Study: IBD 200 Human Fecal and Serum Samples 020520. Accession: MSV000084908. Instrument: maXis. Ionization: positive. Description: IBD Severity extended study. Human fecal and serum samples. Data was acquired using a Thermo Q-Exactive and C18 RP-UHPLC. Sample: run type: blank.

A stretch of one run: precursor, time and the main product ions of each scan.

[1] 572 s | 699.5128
| m/z | rel. int. |
|---|---|
| 123.0777 | 5 |
| 137.0088 | 8 |
| 171.0180 | 6 |
| 194.9926 | 6 |
| 223.0637 | 9 |
| 238.9717 | 7 |
| 254.9976 | 6 |
| 263.0988 | 7 |
| 266.9955 | 5 |
| 281.0693 | 6 |
| 281.1097 | 7 |
| 285.0065 | 8 |
| 297.0980 | 5 |
| 341.0213 | 5 |
| 355.0701 | 33 |
| 356.0711 | 13 |
| 359.0260 | 14 |
| 369.2286 | 6 |
| 371.1028 | 8 |
| 393.2883 | 5 |
| 407.3046 | 9 |
| 429.0841 | 6 |
| 430.0868 | 5 |
| 537.3934 | 7 |
| 649.4990 | 8 |
| 679.5381 | 5 |
| 681.4819 | 10 |
| 682.4815 | 9 |
| 685.4617 | 5 |
| 695.5321 | 33 |
| 696.3647 | 24 |
| 696.4271 | 8 |
| 696.5375 | 100 |
| 697.3798 | 23 |
| 697.4681 | 38 |
| 697.5353 | 55 |

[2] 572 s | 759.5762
| m/z | rel. int. |
|---|---|
| 194.9944 | 5 |
| 239.0030 | 9 |
| 254.9969 | 8 |
| 281.1055 | 6 |
| 323.0992 | 11 |
| 324.1010 | 7 |
| 337.2080 | 5 |
| 339.0943 | 13 |
| 340.0927 | 6 |
| 341.1049 | 13 |
| 342.1077 | 7 |
| 407.1887 | 19 |
| 408.1956 | 10 |
| 423.1917 | 11 |
| 424.1862 | 5 |
| 425.1989 | 21 |
| 426.2043 | 8 |
| 427.1982 | 5 |
| 433.2972 | 100 |
| 434.2960 | 34 |
| 435.2971 | 21 |
| 436.3024 | 6 |
| 491.2842 | 17 |
| 492.2917 | 8 |
| 493.2531 | 5 |
| 493.2856 | 5 |
| 509.2955 | 25 |
| 510.2977 | 14 |
| 511.2997 | 6 |
| 601.4796 | 8 |
| 743.5165 | 6 |
| 744.5224 | 8 |
| 745.5187 | 5 |
| 756.4543 | 17 |
| 757.3976 | 9 |
| 757.4672 | 31 |

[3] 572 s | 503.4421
| m/z | rel. int. |
|---|---|
| 118.9983 | 8 |
| 120.9967 | 11 |
| 121.0136 | 71 |
| 122.0148 | 37 |
| 123.0107 | 100 |
| 137.0081 | 66 |
| 138.0088 | 36 |
| 139.0050 | 56 |
| 149.0450 | 22 |
| 150.0490 | 8 |
| 153.0034 | 29 |
| 154.0042 | 27 |
| 155.0022 | 26 |
| 156.0141 | 7 |
| 157.0168 | 13 |
| 167.0580 | 21 |
| 171.0147 | 39 |
| 172.0127 | 10 |
| 173.0100 | 21 |
| 179.0016 | 20 |
| 180.9817 | 9 |
| 194.9950 | 12 |
| 197.0078 | 7 |
| 210.9913 | 9 |
| 213.0079 | 7 |
| 221.1028 | 8 |
| 223.1148 | 8 |
| 229.0020 | 12 |
| 233.1402 | 11 |
| 239.0039 | 8 |
| 240.1098 | 7 |
| 249.0788 | 7 |
| 375.2947 | 7 |
| 419.3329 | 7 |
| 433.2988 | 12 |
| 501.3874 | 11 |

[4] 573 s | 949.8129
| m/z | rel. int. |
|---|---|
| 205.1076 | 4 |
| 223.1185 | 3 |
| 391.3053 | 4 |
| 457.3880 | 39 |
| 458.3902 | 15 |
| 459.3894 | 5 |
| 475.3983 | 100 |
| 476.4007 | 36 |
| 477.3993 | 12 |
| 478.4004 | 3 |
| 601.4836 | 13 |
| 602.4855 | 7 |
| 603.4844 | 3 |
| 769.6702 | 10 |
| 770.6740 | 7 |
| 771.6740 | 3 |

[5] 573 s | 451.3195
| m/z | rel. int. |
|---|---|
| 164.9858 | 44 |
| 165.9866 | 8 |
| 166.9838 | 4 |
| 179.0012 | 100 |
| 180.0008 | 21 |
| 180.9814 | 27 |
| 181.9825 | 4 |
| 182.9941 | 5 |
| 194.9962 | 54 |
| 195.9968 | 11 |
| 196.9793 | 9 |
| 197.0115 | 34 |
| 198.0096 | 6 |
| 198.9918 | 14 |
| 199.9900 | 4 |
| 210.9917 | 17 |
| 211.9890 | 3 |
| 213.0068 | 24 |
| 214.0083 | 4 |
| 214.9861 | 13 |
| 215.9864 | 3 |
| 216.9872 | 3 |
| 229.0011 | 26 |
| 230.0028 | 5 |
| 231.0003 | 4 |
| 232.9954 | 2 |
| 247.0110 | 4 |
| 249.0790 | 13 |
| 250.0801 | 4 |
| 263.0939 | 5 |
| 265.0755 | 4 |
| 267.0898 | 11 |
| 281.1030 | 6 |
| 283.0883 | 2 |
| 433.2971 | 8 |
| 434.2996 | 3 |

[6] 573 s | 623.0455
| m/z | rel. int. |
|---|---|
| 121.0133 | 7 |
| 137.0094 | 11 |
| 153.0041 | 5 |
| 179.0020 | 6 |
| 331.9523 | 6 |
| 393.9703 | 14 |
| 413.9758 | 10 |
| 415.9712 | 11 |
| 455.9828 | 11 |
| 475.9936 | 15 |
| 477.9875 | 33 |
| 540.0042 | 100 |
| 541.0063 | 8 |
| 558.0128 | 34 |

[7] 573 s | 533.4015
| m/z | rel. int. |
|---|---|
| 121.0124 | 13 |
| 137.0104 | 13 |
| 153.0034 | 7 |
| 171.0148 | 8 |
| 178.9638 | 8 |
| 179.0008 | 100 |
| 180.0035 | 14 |
| 180.9793 | 28 |
| 182.9590 | 10 |
| 193.0164 | 53 |
| 194.0190 | 9 |
| 194.9602 | 7 |
| 194.9963 | 56 |
| 195.9967 | 11 |
| 196.9749 | 36 |
| 197.0119 | 46 |
| 198.9920 | 11 |
| 209.0108 | 18 |
| 210.9936 | 21 |
| 211.0275 | 40 |
| 211.9908 | 10 |
| 212.0302 | 8 |
| 212.9713 | 10 |
| 213.0069 | 34 |
| 214.0074 | 9 |
| 214.9855 | 36 |
| 215.9850 | 7 |
| 216.9646 | 7 |
| 227.0233 | 22 |
| 228.0252 | 8 |
| 229.0011 | 33 |
| 230.9841 | 9 |
| 247.0107 | 7 |
| 281.1046 | 7 |
| 475.3960 | 9 |
| 531.4060 | 26 |

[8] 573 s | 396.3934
| m/z | rel. int. |
|---|---|
| 81.0684 | 6 |
| 83.0836 | 7 |
| 85.0673 | 6 |
| 85.1005 | 8 |
| 95.0864 | 9 |
| 98.0951 | 5 |
| 109.1023 | 10 |
| 123.1166 | 4 |
| 133.0149 | 12 |
| 133.0497 | 4 |
| 149.0438 | 37 |
| 167.0546 | 5 |
| 169.0358 | 6 |
| 170.0405 | 4 |
| 175.0617 | 5 |
| 221.2302 | 4 |
| 223.0969 | 6 |
| 323.3299 | 100 |
| 324.3308 | 14 |
| 336.3638 | 46 |
| 337.3637 | 14 |
| 338.3647 | 4 |
| 354.3705 | 18 |
| 371.2774 | 8 |
| 379.3148 | 8 |
| 394.2097 | 5 |
| 394.3462 | 5 |

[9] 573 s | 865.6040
| m/z | rel. int. |
|---|---|
| 129.1085 | 20 |
| 147.1187 | 43 |
| 148.1229 | 9 |
| 169.0876 | 10 |
| 199.1851 | 11 |
| 217.1997 | 12 |
| 231.2112 | 10 |
| 301.2935 | 10 |
| 321.2151 | 12 |
| 327.2699 | 100 |
| 328.2726 | 38 |
| 329.2577 | 10 |
| 345.3450 | 10 |
| 399.3088 | 61 |
| 400.3120 | 27 |
| 401.3114 | 16 |
| 433.2923 | 46 |
| 434.3096 | 10 |
| 509.2931 | 9 |
| 531.4080 | 21 |
| 532.4160 | 13 |
| 700.5911 | 9 |
| 862.5462 | 21 |
| 862.6323 | 10 |
| 863.5544 | 56 |

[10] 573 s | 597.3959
| m/z | rel. int. |
|---|---|
| 164.9856 | 34 |
| 179.0013 | 100 |
| 180.0019 | 6 |
| 180.9804 | 21 |
| 182.9962 | 3 |
| 194.9958 | 64 |
| 195.9963 | 4 |
| 196.9751 | 13 |
| 197.0117 | 42 |
| 198.0107 | 3 |
| 198.9918 | 11 |
| 210.9912 | 20 |
| 213.0069 | 33 |
| 214.0055 | 3 |
| 214.9849 | 12 |
| 229.0021 | 32 |
| 230.0019 | 2 |
| 247.0108 | 5 |
| 249.0791 | 20 |
| 250.0818 | 3 |
| 263.0946 | 18 |
| 265.0727 | 7 |
| 267.0891 | 22 |
| 281.1058 | 18 |
| 282.1037 | 3 |
| 283.0838 | 10 |
| 297.1013 | 5 |
| 349.2061 | 2 |
| 351.1838 | 3 |
| 433.2961 | 21 |
| 434.2985 | 8 |
| 435.2866 | 5 |
| 449.2923 | 2 |
| 595.4209 | 3 |

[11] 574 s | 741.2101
| m/z | rel. int. |
|---|---|
| 147.0649 | 24 |
| 149.0446 | 28 |
| 221.0862 | 18 |
| 225.0420 | 29 |
| 239.0936 | 22 |
| 281.0511 | 60 |
| 281.1042 | 13 |
| 282.0505 | 19 |
| 285.0099 | 10 |
| 299.0609 | 57 |
| 300.0597 | 12 |
| 339.0960 | 14 |
| 341.0209 | 34 |
| 342.0207 | 13 |
| 355.0684 | 15 |
| 359.0272 | 19 |
| 360.0290 | 14 |
| 361.0219 | 9 |
| 415.0407 | 30 |
| 429.0834 | 20 |
| 430.0886 | 28 |
| 433.2969 | 100 |
| 434.3013 | 47 |
| 435.2983 | 19 |
| 436.2901 | 14 |
| 461.3274 | 16 |
| 561.3566 | 11 |
| 579.3767 | 9 |
| 663.4737 | 9 |
| 723.5516 | 19 |
| 737.4730 | 33 |
| 737.5565 | 15 |
| 738.4769 | 36 |
| 739.3543 | 11 |
| 739.4872 | 52 |
| 739.5827 | 24 |

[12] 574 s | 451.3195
| m/z | rel. int. |
|---|---|
| 164.9860 | 42 |
| 165.9853 | 8 |
| 166.9838 | 3 |
| 179.0011 | 100 |
| 180.0012 | 20 |
| 180.9811 | 25 |
| 181.9798 | 6 |
| 182.9953 | 5 |
| 194.9958 | 61 |
| 195.9971 | 12 |
| 196.9758 | 15 |
| 197.0117 | 40 |
| 198.0114 | 7 |
| 198.9922 | 17 |
| 199.9927 | 3 |
| 210.9902 | 21 |
| 211.9907 | 4 |
| 213.0068 | 25 |
| 214.0034 | 5 |
| 214.9868 | 13 |
| 215.9849 | 2 |
| 229.0020 | 30 |
| 230.0021 | 5 |
| 230.9990 | 4 |
| 232.9956 | 2 |
| 247.0126 | 5 |
| 249.0793 | 14 |
| 250.0801 | 3 |
| 263.0928 | 6 |
| 265.0759 | 3 |
| 267.0889 | 13 |
| 281.1057 | 4 |
| 283.0884 | 3 |
| 433.2976 | 11 |
| 434.3026 | 5 |
| 435.3001 | 2 |

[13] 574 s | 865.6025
| m/z | rel. int. |
|---|---|
| 85.0534 | 8 |
| 129.1096 | 26 |
| 137.0949 | 9 |
| 147.1200 | 39 |
| 205.1066 | 7 |
| 213.2090 | 17 |
| 217.2004 | 9 |
| 231.2083 | 8 |
| 235.2117 | 10 |
| 327.2737 | 100 |
| 328.2722 | 20 |
| 329.2736 | 9 |
| 399.3109 | 49 |
| 400.3117 | 19 |
| 433.2892 | 21 |
| 467.1643 | 8 |
| 531.4093 | 7 |
| 532.4015 | 13 |
| 533.3963 | 8 |
| 639.3536 | 9 |
| 640.3576 | 8 |
| 700.5872 | 16 |
| 827.6799 | 8 |
| 850.6845 | 7 |
| 851.5632 | 7 |
| 861.4515 | 11 |
| 861.5738 | 7 |
| 862.1917 | 8 |
| 862.5372 | 11 |
| 862.6026 | 8 |
| 863.5608 | 26 |

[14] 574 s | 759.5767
| m/z | rel. int. |
|---|---|
| 239.0046 | 9 |
| 252.9827 | 5 |
| 255.0005 | 7 |
| 281.1065 | 6 |
| 282.1074 | 5 |
| 323.0962 | 17 |
| 324.1009 | 6 |
| 339.0905 | 17 |
| 340.0958 | 6 |
| 341.1073 | 11 |
| 407.1937 | 17 |
| 408.1893 | 6 |
| 409.1902 | 5 |
| 423.1872 | 19 |
| 425.2012 | 32 |
| 426.2007 | 11 |
| 427.2085 | 7 |
| 433.2953 | 100 |
| 434.3004 | 38 |
| 435.2922 | 16 |
| 491.2851 | 21 |
| 492.2827 | 11 |
| 493.2741 | 6 |
| 509.2900 | 36 |
| 510.3007 | 14 |
| 511.2979 | 9 |
| 601.4956 | 8 |
| 602.4818 | 6 |
| 677.4802 | 6 |
| 743.5273 | 15 |
| 744.5283 | 6 |
| 745.5388 | 8 |
| 755.4535 | 6 |
| 756.4506 | 23 |
| 756.5193 | 12 |
| 757.4651 | 28 |

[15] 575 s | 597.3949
| m/z | rel. int. |
|---|---|
| 164.9852 | 30 |
| 179.0013 | 100 |
| 180.0013 | 7 |
| 180.9807 | 24 |
| 182.9962 | 4 |
| 194.9964 | 60 |
| 195.9957 | 5 |
| 196.9769 | 10 |
| 197.0119 | 40 |
| 198.0135 | 2 |
| 198.9914 | 11 |
| 210.9916 | 23 |
| 211.9918 | 2 |
| 213.0069 | 30 |
| 214.9861 | 13 |
| 229.0011 | 30 |
| 230.0026 | 3 |
| 247.0117 | 4 |
| 249.0792 | 24 |
| 263.0943 | 16 |
| 265.0738 | 12 |
| 267.0902 | 23 |
| 268.0909 | 3 |
| 279.0882 | 4 |
| 281.1057 | 20 |
| 282.1074 | 2 |
| 283.0854 | 10 |
| 297.1001 | 4 |
| 351.1806 | 2 |
| 417.2666 | 3 |
| 433.2969 | 23 |
| 434.2998 | 11 |
| 435.2823 | 6 |
| 436.2834 | 2 |
| 449.2918 | 3 |
| 595.4089 | 3 |

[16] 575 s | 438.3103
| m/z | rel. int. |
|---|---|
| 164.9851 | 9 |
| 165.9854 | 13 |
| 166.9828 | 54 |
| 167.9828 | 10 |
| 168.9789 | 3 |
| 179.0008 | 15 |
| 180.0013 | 32 |
| 180.9985 | 100 |
| 181.9977 | 20 |
| 182.9783 | 38 |
| 183.9785 | 6 |
| 184.9908 | 4 |
| 194.9963 | 9 |
| 195.9961 | 17 |
| 196.9938 | 62 |
| 197.9965 | 12 |
| 198.9736 | 17 |
| 199.0090 | 36 |
| 200.0061 | 7 |
| 200.9886 | 17 |
| 201.9889 | 3 |
| 210.9916 | 3 |
| 211.9919 | 6 |
| 212.9894 | 19 |
| 214.0057 | 9 |
| 215.0040 | 32 |
| 216.0024 | 6 |
| 216.9839 | 17 |
| 217.9850 | 3 |
| 229.0013 | 5 |
| 230.0026 | 8 |
| 230.9989 | 25 |
| 231.9997 | 5 |
| 251.0776 | 10 |
| 269.0870 | 6 |
| 435.2984 | 4 |

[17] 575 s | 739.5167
| m/z | rel. int. |
|---|---|
| 73.0472 | 22 |
| 147.0665 | 34 |
| 149.0451 | 40 |
| 167.0553 | 17 |
| 207.0311 | 10 |
| 221.0864 | 18 |
| 222.0867 | 9 |
| 225.0446 | 14 |
| 239.0971 | 12 |
| 281.0518 | 84 |
| 282.0515 | 22 |
| 299.0616 | 75 |
| 300.0623 | 17 |
| 301.0609 | 9 |
| 321.2234 | 10 |
| 339.0891 | 10 |
| 341.0199 | 37 |
| 355.0686 | 20 |
| 356.0751 | 11 |
| 359.0258 | 50 |
| 360.0267 | 8 |
| 411.2841 | 10 |
| 415.0352 | 32 |
| 416.0354 | 16 |
| 429.0900 | 24 |
| 433.2989 | 100 |
| 434.3009 | 37 |
| 435.2977 | 15 |
| 461.3303 | 22 |
| 503.1088 | 8 |
| 579.3766 | 9 |
| 724.5468 | 9 |
| 736.4686 | 13 |
| 736.5285 | 15 |
| 737.4747 | 68 |
| 737.5536 | 30 |

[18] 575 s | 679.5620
| m/z | rel. int. |
|---|---|
| 95.0869 | 59 |
| 137.0080 | 27 |
| 153.0029 | 53 |
| 161.1352 | 35 |
| 171.0122 | 38 |
| 223.0627 | 40 |
| 228.9991 | 28 |
| 238.9710 | 32 |
| 239.0017 | 37 |
| 252.9833 | 24 |
| 254.9992 | 41 |
| 256.9801 | 30 |
| 263.0935 | 39 |
| 266.9958 | 23 |
| 281.1048 | 37 |
| 283.0782 | 25 |
| 285.0110 | 29 |
| 293.1444 | 27 |
| 309.0500 | 24 |
| 323.0627 | 27 |
| 323.1022 | 39 |
| 325.0447 | 25 |
| 339.0592 | 23 |
| 341.0304 | 23 |
| 355.0689 | 100 |
| 356.0709 | 43 |
| 365.1966 | 29 |
| 389.2861 | 41 |
| 407.3010 | 61 |
| 408.2904 | 34 |
| 425.1459 | 40 |
| 663.4784 | 42 |
| 664.4922 | 27 |
| 676.4435 | 24 |
| 677.4687 | 37 |
| 677.5173 | 27 |

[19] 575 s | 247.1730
| m/z | rel. int. |
|---|---|
| 66.0347 | 12 |
| 83.0621 | 9 |
| 107.0620 | 18 |
| 108.0637 | 8 |
| 124.0872 | 100 |
| 125.0905 | 8 |
| 148.0861 | 13 |
| 164.9872 | 14 |
| 165.1158 | 6 |
| 178.9656 | 5 |
| 180.9788 | 8 |
| 196.9740 | 7 |
| 199.9949 | 5 |

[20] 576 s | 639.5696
| m/z | rel. int. |
|---|---|
| 121.0147 | 15 |
| 137.0086 | 58 |
| 153.0038 | 53 |
| 154.0023 | 8 |
| 155.0191 | 12 |
| 164.9861 | 9 |
| 171.0139 | 42 |
| 179.0015 | 57 |
| 180.9804 | 10 |
| 194.9965 | 30 |
| 197.0114 | 25 |
| 210.9912 | 17 |
| 213.0065 | 12 |
| 214.9882 | 11 |
| 229.0020 | 10 |
| 249.0817 | 13 |
| 263.0939 | 17 |
| 267.0891 | 14 |
| 281.1044 | 23 |
| 369.0481 | 13 |
| 383.0663 | 10 |
| 385.0417 | 11 |
| 387.0595 | 16 |
| 389.2864 | 17 |
| 390.2938 | 10 |
| 391.2985 | 13 |
| 401.0724 | 8 |
| 407.3011 | 46 |
| 408.3036 | 16 |
| 435.2819 | 8 |
| 469.1448 | 9 |
| 471.1502 | 19 |
| 601.4845 | 100 |
| 602.4849 | 38 |
| 603.4854 | 10 |
| 637.4277 | 17 |

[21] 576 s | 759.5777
| m/z | rel. int. |
|---|---|
| 197.0116 | 6 |
| 239.0017 | 5 |
| 254.9630 | 7 |
| 281.1076 | 5 |
| 323.0952 | 16 |
| 324.0992 | 5 |
| 339.0936 | 17 |
| 340.0972 | 6 |
| 341.0761 | 5 |
| 341.1051 | 15 |
| 407.1881 | 20 |
| 408.1848 | 5 |
| 409.1942 | 6 |
| 423.1838 | 18 |
| 424.1841 | 10 |
| 425.1983 | 40 |
| 426.2017 | 8 |
| 429.0858 | 6 |
| 433.2981 | 100 |
| 434.3004 | 39 |
| 435.2914 | 15 |
| 491.2841 | 27 |
| 492.2866 | 11 |
| 493.2744 | 5 |
| 509.2921 | 31 |
| 510.2945 | 20 |
| 511.2869 | 8 |
| 601.4789 | 8 |
| 602.4892 | 4 |
| 742.4601 | 4 |
| 743.5241 | 11 |
| 744.5226 | 7 |
| 745.5140 | 6 |
| 756.4587 | 17 |
| 757.4582 | 27 |
| 757.6068 | 5 |

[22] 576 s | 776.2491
| m/z | rel. int. |
|---|---|
| 223.0626 | 32 |
| 224.0641 | 12 |
| 225.0452 | 9 |
| 266.9950 | 8 |
| 281.0517 | 16 |
| 282.0521 | 7 |
| 285.0078 | 10 |
| 297.0815 | 10 |
| 298.0779 | 7 |
| 299.0621 | 31 |
| 300.0598 | 9 |
| 307.2126 | 11 |
| 323.0961 | 7 |
| 341.0175 | 14 |
| 355.0693 | 100 |
| 356.0721 | 23 |
| 357.0717 | 20 |
| 359.0277 | 14 |
| 371.1002 | 36 |
| 372.0995 | 14 |
| 373.0939 | 10 |
| 415.0301 | 6 |
| 426.2089 | 9 |
| 429.0867 | 21 |
| 430.0846 | 10 |
| 445.1161 | 7 |
| 446.1112 | 9 |
| 475.3939 | 14 |
| 491.2832 | 10 |
| 504.1039 | 7 |
| 509.2886 | 7 |
| 510.2994 | 10 |
| 511.2877 | 10 |
| 772.4575 | 10 |
| 772.6776 | 15 |
| 773.4323 | 9 |

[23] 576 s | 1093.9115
| m/z | rel. int. |
|---|---|
| 433.2985 | 17 |
| 434.2983 | 8 |
| 435.2985 | 3 |
| 601.4833 | 100 |
| 602.4852 | 50 |
| 603.4885 | 19 |
| 604.4897 | 5 |
| 769.6655 | 3 |

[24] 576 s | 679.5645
| m/z | rel. int. |
|---|---|
| 137.0089 | 48 |
| 137.0964 | 27 |
| 143.1228 | 27 |
| 153.0029 | 73 |
| 171.0121 | 29 |
| 179.0020 | 35 |
| 194.9954 | 26 |
| 197.0132 | 48 |
| 202.1224 | 27 |
| 223.0645 | 48 |
| 238.9675 | 43 |
| 239.0046 | 72 |
| 254.9990 | 38 |
| 256.9758 | 37 |
| 281.1001 | 36 |
| 293.1421 | 50 |
| 325.0438 | 32 |
| 329.0539 | 27 |
| 339.0555 | 63 |
| 341.0644 | 40 |
| 351.1956 | 28 |
| 355.0648 | 67 |
| 356.0690 | 51 |
| 357.0617 | 32 |
| 407.1937 | 31 |
| 407.2979 | 100 |
| 423.1840 | 26 |
| 425.1476 | 72 |
| 647.4963 | 53 |
| 661.4609 | 48 |
| 662.4521 | 27 |
| 664.4847 | 41 |
| 665.5053 | 32 |
| 676.4544 | 45 |
| 677.3691 | 46 |
| 677.4974 | 63 |

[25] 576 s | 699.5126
| m/z | rel. int. |
|---|---|
| 153.0052 | 7 |
| 179.0009 | 8 |
| 194.9946 | 12 |
| 210.9928 | 6 |
| 223.0648 | 13 |
| 224.0650 | 6 |
| 238.9654 | 5 |
| 263.0991 | 7 |
| 266.9990 | 6 |
| 281.1055 | 7 |
| 285.0053 | 7 |
| 293.1397 | 9 |
| 297.0853 | 9 |
| 299.0610 | 12 |
| 309.0452 | 6 |
| 323.2342 | 5 |
| 337.1144 | 7 |
| 355.0676 | 22 |
| 355.1271 | 6 |
| 359.0328 | 6 |
| 425.1473 | 5 |
| 539.4257 | 7 |
| 613.4518 | 6 |
| 649.5056 | 8 |
| 663.5400 | 6 |
| 679.3372 | 7 |
| 679.5573 | 6 |
| 681.4844 | 17 |
| 682.4716 | 6 |
| 695.5342 | 32 |
| 696.3643 | 18 |
| 696.4648 | 11 |
| 696.5365 | 100 |
| 697.3640 | 19 |
| 697.4655 | 38 |
| 697.5439 | 68 |

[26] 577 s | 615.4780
| m/z | rel. int. |
|---|---|
| 179.0014 | 100 |
| 180.0017 | 16 |
| 180.9815 | 17 |
| 181.9818 | 3 |
| 192.9798 | 4 |
| 194.9961 | 62 |
| 195.9965 | 13 |
| 196.9766 | 13 |
| 197.0112 | 28 |
| 198.0103 | 5 |
| 198.9920 | 10 |
| 210.9914 | 28 |
| 211.9898 | 5 |
| 213.0064 | 31 |
| 214.0065 | 6 |
| 214.9868 | 14 |
| 229.0015 | 33 |
| 230.0008 | 7 |
| 230.9932 | 6 |
| 247.0112 | 8 |
| 263.0958 | 32 |
| 264.0948 | 7 |
| 265.0751 | 12 |
| 279.0900 | 6 |
| 281.1057 | 37 |
| 282.1074 | 6 |
| 283.0860 | 14 |
| 297.1000 | 9 |
| 365.2006 | 4 |
| 529.3533 | 7 |
| 599.4307 | 10 |
| 600.4326 | 6 |
| 601.4299 | 3 |
| 612.3856 | 3 |
| 613.3428 | 9 |
| 613.4492 | 7 |

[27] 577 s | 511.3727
| m/z | rel. int. |
|---|---|
| 118.9977 | 14 |
| 121.0146 | 54 |
| 134.9926 | 12 |
| 137.0089 | 100 |
| 138.0080 | 19 |
| 153.0010 | 43 |
| 163.0706 | 13 |
| 171.0200 | 12 |
| 179.0028 | 26 |
| 194.9977 | 24 |
| 221.1013 | 13 |
| 223.1169 | 33 |
| 225.0673 | 12 |
| 238.9662 | 16 |
| 239.0041 | 32 |
| 239.9661 | 19 |
| 242.9781 | 22 |
| 254.9996 | 18 |
| 255.9998 | 20 |
| 256.9816 | 25 |
| 258.9719 | 13 |
| 262.1286 | 30 |
| 263.1393 | 19 |
| 270.9950 | 12 |
| 272.9815 | 15 |
| 275.0022 | 14 |
| 323.0985 | 15 |
| 328.0576 | 13 |
| 407.1915 | 19 |
| 407.2963 | 15 |
| 430.3179 | 17 |
| 508.5388 | 55 |
| 508.5764 | 24 |
| 509.2530 | 38 |
| 509.3449 | 69 |
| 509.5495 | 36 |

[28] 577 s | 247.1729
| m/z | rel. int. |
|---|---|
| 83.0614 | 13 |
| 107.0606 | 13 |
| 121.0118 | 9 |
| 124.0869 | 100 |
| 125.0924 | 5 |
| 148.0880 | 30 |
| 161.0864 | 6 |
| 164.9849 | 14 |
| 180.9789 | 7 |
| 196.9825 | 5 |
| 198.9924 | 6 |

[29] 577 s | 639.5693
| m/z | rel. int. |
|---|---|
| 121.0146 | 12 |
| 134.9925 | 9 |
| 137.0088 | 33 |
| 153.0037 | 31 |
| 154.0022 | 7 |
| 155.0195 | 12 |
| 164.9870 | 7 |
| 171.0155 | 32 |
| 172.0131 | 7 |
| 179.0010 | 38 |
| 194.9969 | 22 |
| 197.0133 | 12 |
| 198.9940 | 9 |
| 210.9916 | 8 |
| 213.0063 | 14 |
| 229.0013 | 12 |
| 249.0819 | 7 |
| 263.0936 | 13 |
| 267.0903 | 8 |
| 281.1074 | 17 |
| 284.9578 | 8 |
| 387.0523 | 7 |
| 389.2903 | 21 |
| 391.3051 | 14 |
| 401.0769 | 7 |
| 407.2978 | 35 |
| 408.3033 | 14 |
| 409.3011 | 8 |
| 453.1430 | 8 |
| 471.1473 | 10 |
| 555.2548 | 7 |
| 601.4834 | 100 |
| 602.4830 | 29 |
| 603.4839 | 9 |
| 637.4248 | 15 |
| 637.4620 | 13 |

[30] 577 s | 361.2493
| m/z | rel. int. |
|---|---|
| 73.0465 | 38 |
| 74.0490 | 5 |
| 151.0243 | 6 |
| 179.0009 | 35 |
| 193.0201 | 16 |
| 193.0524 | 100 |
| 194.0545 | 26 |
| 194.9966 | 19 |
| 197.0124 | 9 |
| 207.0322 | 7 |
| 209.0474 | 97 |
| 210.0482 | 12 |
| 210.9912 | 8 |
| 211.0450 | 19 |
| 213.0090 | 7 |
| 227.0229 | 11 |

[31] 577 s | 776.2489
| m/z | rel. int. |
|---|---|
| 121.0145 | 11 |
| 149.0459 | 8 |
| 223.0629 | 31 |
| 266.9978 | 9 |
| 281.0497 | 20 |
| 285.0125 | 8 |
| 297.0835 | 20 |
| 299.0604 | 21 |
| 307.2163 | 18 |
| 339.0873 | 8 |
| 341.0177 | 13 |
| 355.0688 | 100 |
| 356.0697 | 36 |
| 357.0653 | 23 |
| 359.0230 | 23 |
| 360.0245 | 9 |
| 371.0996 | 45 |
| 372.0985 | 14 |
| 373.0979 | 10 |
| 409.1781 | 8 |
| 425.2022 | 14 |
| 427.2037 | 9 |
| 429.0843 | 36 |
| 430.0872 | 19 |
| 431.0832 | 12 |
| 445.1170 | 13 |
| 457.3895 | 10 |
| 475.3972 | 24 |
| 509.3040 | 21 |
| 510.2942 | 15 |
| 511.2934 | 12 |
| 601.4833 | 7 |
| 772.4920 | 11 |
| 772.6771 | 13 |
| 773.4423 | 9 |
| 773.5245 | 9 |

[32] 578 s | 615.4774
| m/z | rel. int. |
|---|---|
| 179.0013 | 100 |
| 180.0031 | 16 |
| 180.9817 | 17 |
| 192.9808 | 4 |
| 194.9962 | 69 |
| 195.9970 | 11 |
| 196.9772 | 13 |
| 197.0112 | 35 |
| 198.0088 | 4 |
| 198.9903 | 10 |
| 210.9910 | 24 |
| 211.9902 | 6 |
| 213.0071 | 38 |
| 214.0063 | 6 |
| 214.9859 | 17 |
| 229.0017 | 38 |
| 230.0030 | 7 |
| 230.9972 | 4 |
| 247.0110 | 4 |
| 263.0948 | 34 |
| 264.0957 | 7 |
| 265.0756 | 11 |
| 279.0894 | 7 |
| 281.0727 | 4 |
| 281.1057 | 33 |
| 282.1066 | 8 |
| 283.0847 | 11 |
| 284.0850 | 3 |
| 297.0992 | 9 |
| 365.2003 | 3 |
| 529.3509 | 4 |
| 599.4337 | 10 |
| 600.4318 | 5 |
| 612.3833 | 3 |
| 613.3440 | 10 |
| 613.4507 | 8 |

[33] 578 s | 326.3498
| m/z | rel. int. |
|---|---|
| 61.0108 | 7 |
| 71.0847 | 11 |
| 74.0598 | 100 |
| 75.0637 | 10 |
| 77.0070 | 8 |
| 121.0167 | 8 |
| 155.0198 | 7 |
| 284.3309 | 60 |
| 285.3351 | 10 |

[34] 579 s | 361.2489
| m/z | rel. int. |
|---|---|
| 59.0315 | 3 |
| 73.0475 | 46 |
| 74.0451 | 3 |
| 91.0574 | 2 |
| 95.0884 | 2 |
| 121.0118 | 3 |
| 133.0177 | 3 |
| 149.0231 | 3 |
| 151.0251 | 5 |
| 169.0327 | 3 |
| 179.0028 | 8 |
| 193.0172 | 7 |
| 193.0531 | 100 |
| 194.0544 | 25 |
| 194.9980 | 6 |
| 195.0529 | 9 |
| 209.0172 | 3 |
| 209.0475 | 69 |
| 210.0502 | 15 |
| 210.9907 | 6 |
| 211.0244 | 8 |
| 211.0618 | 13 |
| 212.0598 | 4 |
| 213.0020 | 3 |
| 227.0179 | 2 |
| 229.0024 | 5 |
| 262.1368 | 2 |

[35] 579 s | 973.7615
| m/z | rel. int. |
|---|---|
| 385.0406 | 3 |
| 433.2998 | 6 |
| 434.3023 | 2 |
| 457.3898 | 4 |
| 475.3991 | 13 |
| 476.4048 | 6 |
| 485.1700 | 4 |
| 485.4225 | 4 |
| 497.3784 | 100 |
| 498.3829 | 43 |
| 499.3755 | 6 |
| 503.4284 | 20 |
| 504.4328 | 4 |
| 601.4783 | 4 |
| 602.4901 | 2 |
| 635.3594 | 3 |
| 639.3353 | 3 |
| 653.3480 | 4 |
| 705.4224 | 3 |
| 721.4224 | 3 |
| 723.4393 | 10 |
| 724.4367 | 7 |
| 725.4382 | 2 |
| 737.4462 | 7 |
| 738.4433 | 7 |
| 739.4391 | 3 |
| 797.6962 | 4 |
| 798.7027 | 4 |
| 891.6042 | 3 |
| 905.6387 | 6 |
| 906.6266 | 5 |
| 935.5936 | 2 |
| 937.5857 | 3 |
| 957.6942 | 5 |
| 958.7134 | 3 |
| 970.7594 | 3 |

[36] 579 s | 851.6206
| m/z | rel. int. |
|---|---|
| 193.0812 | 11 |
| 223.0687 | 16 |
| 225.0543 | 12 |
| 281.0503 | 18 |
| 281.2422 | 7 |
| 299.0616 | 12 |
| 341.0221 | 20 |
| 355.0703 | 100 |
| 356.0677 | 68 |
| 357.0665 | 22 |
| 358.0681 | 9 |
| 359.0275 | 29 |
| 361.0259 | 9 |
| 371.1033 | 44 |
| 372.1000 | 18 |
| 373.0961 | 14 |
| 374.1063 | 8 |
| 429.0901 | 37 |
| 430.0913 | 22 |
| 433.2564 | 10 |
| 433.3044 | 8 |
| 445.1125 | 18 |
| 446.1157 | 13 |
| 447.1180 | 9 |
| 475.4012 | 13 |
| 504.1026 | 9 |
| 504.1591 | 8 |
| 623.4314 | 8 |
| 847.5717 | 16 |
| 848.5520 | 10 |
| 848.5978 | 17 |
| 849.3500 | 10 |
| 849.4557 | 8 |
| 849.4965 | 10 |
| 849.5798 | 75 |
| 850.0760 | 8 |

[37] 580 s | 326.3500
| m/z | rel. int. |
|---|---|
| 56.0499 | 4 |
| 71.0841 | 11 |
| 74.0606 | 100 |
| 75.0653 | 4 |
| 77.0056 | 4 |
| 85.1009 | 10 |
| 97.0641 | 4 |
| 103.0204 | 4 |
| 109.1035 | 3 |
| 118.9970 | 6 |
| 121.0113 | 3 |
| 130.1218 | 3 |
| 137.0104 | 4 |
| 161.1045 | 3 |
| 171.0131 | 4 |
| 282.3230 | 5 |
| 284.3307 | 31 |
| 285.3360 | 6 |

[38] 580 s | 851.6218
| m/z | rel. int. |
|---|---|
| 147.1204 | 6 |
| 149.0454 | 7 |
| 179.0031 | 9 |
| 223.0632 | 13 |
| 281.0534 | 10 |
| 297.0826 | 13 |
| 299.0584 | 28 |
| 341.0160 | 7 |
| 355.0666 | 100 |
| 356.0704 | 35 |
| 357.0623 | 12 |
| 358.0716 | 6 |
| 359.0306 | 6 |
| 360.0257 | 6 |
| 371.0991 | 48 |
| 372.0998 | 17 |
| 373.0883 | 7 |
| 379.2591 | 8 |
| 415.0341 | 7 |
| 429.0884 | 32 |
| 430.0862 | 22 |
| 431.0931 | 7 |
| 433.3010 | 12 |
| 445.1133 | 12 |
| 446.1205 | 11 |
| 447.1174 | 7 |
| 447.1486 | 6 |
| 485.1281 | 7 |
| 847.4480 | 8 |
| 847.5620 | 13 |
| 848.5654 | 21 |
| 848.6625 | 6 |
| 849.0638 | 7 |
| 849.4476 | 7 |
| 849.5809 | 39 |
| 849.6766 | 7 |

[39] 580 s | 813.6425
| m/z | rel. int. |
|---|---|
| 95.0498 | 13 |
| 149.0456 | 18 |
| 179.0020 | 34 |
| 194.9948 | 47 |
| 197.0132 | 17 |
| 210.9934 | 13 |
| 221.0837 | 18 |
| 222.0885 | 13 |
| 229.0011 | 20 |
| 263.2350 | 17 |
| 281.0502 | 24 |
| 281.1049 | 34 |
| 299.0601 | 46 |
| 341.0191 | 12 |
| 355.0672 | 100 |
| 356.0701 | 33 |
| 357.0638 | 17 |
| 415.0316 | 15 |
| 429.0858 | 13 |
| 449.2917 | 19 |
| 451.2917 | 13 |
| 533.3808 | 23 |
| 536.3830 | 17 |
| 769.6660 | 21 |
| 777.5958 | 26 |
| 779.6141 | 19 |
| 780.6177 | 19 |
| 782.5980 | 12 |
| 793.6012 | 16 |
| 795.6161 | 46 |
| 796.6151 | 51 |
| 797.6198 | 23 |
| 798.6218 | 14 |
| 809.5042 | 24 |
| 810.5225 | 27 |
| 811.5131 | 29 |

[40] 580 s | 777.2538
| m/z | rel. int. |
|---|---|
| 223.0669 | 16 |
| 223.1137 | 10 |
| 225.0403 | 10 |
| 281.0486 | 17 |
| 289.2055 | 13 |
| 297.0824 | 17 |
| 299.0614 | 33 |
| 307.2130 | 26 |
| 323.1047 | 11 |
| 341.0173 | 21 |
| 342.0163 | 16 |
| 355.0686 | 100 |
| 356.0733 | 30 |
| 357.0675 | 11 |
| 359.0295 | 14 |
| 371.0998 | 50 |
| 372.0995 | 21 |
| 424.1899 | 10 |
| 425.2010 | 18 |
| 429.0862 | 13 |
| 430.0887 | 20 |
| 433.2928 | 11 |
| 445.1176 | 14 |
| 446.1213 | 10 |
| 457.3803 | 13 |
| 475.4008 | 36 |
| 491.2891 | 12 |
| 492.2886 | 10 |
| 493.2866 | 12 |
| 503.1037 | 11 |
| 509.2933 | 21 |
| 511.2941 | 14 |
| 601.4876 | 11 |
| 773.6782 | 12 |
| 774.5276 | 10 |
| 775.4962 | 10 |
